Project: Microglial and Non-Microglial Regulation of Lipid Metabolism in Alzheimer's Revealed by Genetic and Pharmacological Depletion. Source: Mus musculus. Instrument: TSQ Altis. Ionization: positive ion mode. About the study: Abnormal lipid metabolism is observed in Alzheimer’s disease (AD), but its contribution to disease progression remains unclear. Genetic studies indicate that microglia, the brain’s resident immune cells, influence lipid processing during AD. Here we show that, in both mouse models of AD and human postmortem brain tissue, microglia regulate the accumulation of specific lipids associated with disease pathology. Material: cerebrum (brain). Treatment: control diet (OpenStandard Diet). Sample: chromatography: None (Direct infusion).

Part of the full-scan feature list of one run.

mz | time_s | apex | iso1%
945.3 | 390 | 1.0e5 | -
778.4 | 391 | 4.4e5 | -
607.0 | 391 | 1.5e5 | -
648.5 | 391 | 1.5e5 | -
904.7 | 391 | 1.3e5 | -
624.2 | 391 | 1.0e5 | -
995.1 | 391 | 1.0e5 | -
600.4 | 392 | 4.1e5 | -
717.4 | 392 | 2.4e5 | -
744.9 | 392 | 1.9e5 | -
654.6 | 392 | 1.6e5 | -
661.1 | 392 | 1.1e5 | -
946.5 | 392 | 1.1e5 | -
976.1 | 392 | 1.0e5 | -
954.4 | 392 | 9.1e4 | -
976.6 | 393 | 2.1e5 | -
687.5 | 393 | 2.1e5 | -
872.9 | 393 | 1.7e5 | 87
686.4 | 393 | 1.7e5 | -
659.1 | 393 | 1.6e5 | -
657.3 | 393 | 1.6e5 | -
677.1 | 393 | 1.6e5 | -
609.4 | 393 | 1.4e5 | -
947.8 | 393 | 1.3e5 | -
891.4 | 393 | 1.3e5 | -
673.1 | 394 | 2.5e5 | -
942.3 | 394 | 1.5e5 | -
713.1 | 394 | 1.4e5 | -
881.2 | 394 | 1.2e5 | -
751.6 | 394 | 8.8e5 | -
828.9 | 394 | 2.4e5 | 64
691.2 | 394 | 2.3e5 | -
940.6 | 394 | 1.6e5 | 91
718.7 | 394 | 1.5e5 | -
915.4 | 394 | 1.5e5 | -
987.0 | 394 | 1.2e5 | -
729.2 | 394 | 1.2e5 | -
984.2 | 394 | 9.6e4 | -
895.6 | 395 | 3.7e5 | 73
827.2 | 395 | 1.7e5 | -
892.3 | 395 | 1.6e5 | -
922.9 | 395 | 1.6e5 | -
997.2 | 395 | 1.2e5 | -
851.2 | 395 | 1.1e5 | -
995.4 | 395 | 1.1e5 | -
968.3 | 395 | 9.3e4 | -
710.3 | 396 | 3.6e5 | -
906.4 | 396 | 2.4e5 | -
721.1 | 396 | 1.4e5 | -
969.7 | 396 | 1.3e5 | -
958.8 | 396 | 1.3e5 | -
966.1 | 396 | 1.2e5 | -
668.0 | 396 | 1.2e5 | -
714.0 | 396 | 1.1e5 | -
987.9 | 397 | 2.2e5 | -
657.6 | 397 | 1.6e5 | -
912.1 | 397 | 1.5e5 | -
728.0 | 397 | 1.5e5 | -
964.0 | 397 | 1.4e5 | -
864.0 | 397 | 1.4e5 | -
937.9 | 397 | 1.3e5 | -
956.6 | 397 | 1.2e5 | -
958.3 | 397 | 1.1e5 | -
883.1 | 398 | 1.9e5 | 88
629.5 | 398 | 3.0e5 | -
927.9 | 398 | 1.7e5 | -
896.1 | 398 | 1.5e5 | -
963.0 | 398 | 1.2e5 | -
954.8 | 398 | 1.2e5 | -
934.3 | 398 | 1.2e5 | -
859.3 | 398 | 1.2e5 | -
869.7 | 399 | 2.7e5 | -
889.9 | 399 | 1.7e5 | -
867.8 | 399 | 1.5e5 | -
993.8 | 399 | 1.2e5 | -
626.8 | 399 | 9.3e4 | -
960.0 | 399 | 7.5e4 | -
897.7 | 400 | 3.4e5 | 72
750.9 | 400 | 2.0e5 | -
641.9 | 400 | 1.8e5 | -
853.8 | 400 | 1.7e5 | -
641.2 | 400 | 1.6e5 | -
676.0 | 400 | 1.5e5 | -
944.8 | 400 | 1.5e5 | -
978.2 | 400 | 1.5e5 | -
884.8 | 400 | 1.5e5 | -
887.9 | 400 | 1.4e5 | -
922.3 | 400 | 9.0e4 | -
914.7 | 401 | 2.2e5 | -
698.2 | 401 | 1.7e5 | -
857.1 | 401 | 1.4e5 | -
866.1 | 401 | 1.4e5 | -
903.5 | 401 | 1.3e5 | -
918.1 | 401 | 1.3e5 | -
938.4 | 401 | 1.2e5 | -
977.3 | 401 | 1.2e5 | -
978.6 | 401 | 1.2e5 | -
941.0 | 401 | 1.2e5 | -
635.9 | 401 | 1.1e5 | -
965.1 | 401 | 9.9e4 | -
